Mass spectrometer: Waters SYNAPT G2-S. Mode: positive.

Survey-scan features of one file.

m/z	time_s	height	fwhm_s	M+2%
1059.188	107	4.0e2	3	-
537.109	111	4.6e2	3	-
687.138	112	4.7e2	2	-
516.185	112	4.3e2	2	-
836.159	113	6.4e2	3	-
985.172	114	4.1e2	3	-
429.045	114	4.0e2	1	-
762.133	114	5.9e2	2	-
910.180	115	4.9e2	2	-
538.107	115	4.0e2	1	-
762.144	115	6.5e2	8	-
215.237	117	4.7e2	4	-
873.182	118	5.3e2	5	-
613.119	118	7.3e2	7	-
947.193	118	4.3e2	6	-
984.187	119	7.3e2	2	-
1058.189	119	7.4e2	11	-
96.913	119	6.1e2	12	-
752.155	119	5.8e2	3	-
340.985	119	4.7e2	16	-
762.139	121	7.6e2	6	-
516.192	121	5.3e2	8	-
124.075	121	4.0e2	3	-
202.160	123	5.3e2	6	-
984.190	123	4.1e2	4	-
429.043	126	5.1e2	7	-
505.055	126	4.5e2	4	-
128.106	126	4.0e2	9	-
984.178	127	7.0e2	21	-
542.514	127	6.1e2	10	-
1132.207	128	5.6e2	4	-
230.226	128	7.7e2	22	-
766.194	128	4.6e2	7	-
522.545	128	4.4e2	12	-
1128.216	128	4.1e2	3	-
202.161	128	6.8e2	13	-
215.234	128	5.2e2	3	-
422.431	128	4.9e2	18	-
948.193	129	5.2e2	16	-
324.705	130	4.3e2	7	-
366.371	131	4.7e2	6	-
528.463	131	4.3e2	7	-
551.580	131	5.5e2	4	-
488.458	131	6.0e2	8	-
571.544	131	4.8e2	7	-
1059.188	132	4.1e2	4	-
693.114	132	4.0e2	1	-
340.984	134	4.9e2	15	-
128.106	134	4.4e2	5	-
269.073	135	8.0e2	4	-
80.940	135	6.6e2	32	-
429.045	135	6.6e2	3	-
366.374	135	4.9e2	12	-
530.476	135	5.6e2	11	-
551.576	136	7.5e2	1	-
910.167	136	7.1e2	10	-
503.058	136	5.6e2	6	-
332.914	140	4.0e2	5	-
332.941	141	5.4e2	8	-
408.323	141	4.6e2	8	-
157.997	141	5.0e2	11	-
710.137	141	4.7e2	11	-
139.989	141	8.0e2	13	-
911.163	142	4.4e2	7	-
332.919	142	5.5e2	2	-
332.881	142	4.8e2	4	-
614.122	142	4.0e2	5	-
570.542	143	7.0e2	16	-
332.988	143	5.2e2	4	-
117.943	143	3.9e2	5	-
983.172	143	7.8e2	2	-
256.940	143	6.8e2	5	-
346.313	143	6.5e2	8	-
332.927	143	4.8e2	5	-
333.000	143	4.1e2	3	-
910.177	145	4.6e2	2	-
537.119	145	5.0e2	2	-
1132.185	145	4.1e2	3	-
613.128	145	5.3e2	3	-
333.029	145	4.4e2	3	-
332.978	146	5.2e2	2	-
333.006	146	5.5e2	4	-
1058.197	146	4.5e2	2	-
1128.214	147	4.7e2	4	-
332.907	147	4.5e2	7	-
762.140	148	6.8e2	5	-
984.184	148	4.4e2	9	-
332.947	148	4.2e2	7	-
324.702	151	4.6e2	8	-
74.924	153	6.2e2	36	-
114.882	153	7.0e2	37	-
346.276	153	5.5e2	17	-
542.513	153	6.1e2	2	-
376.320	153	6.4e2	5	-
429.047	153	5.4e2	3	-
516.191	153	4.1e2	8	-
613.127	154	5.7e2	2	-
333.044	154	5.3e2	3	-
356.036	154	4.3e2	12	-
332.712	155	4.1e2	3	-
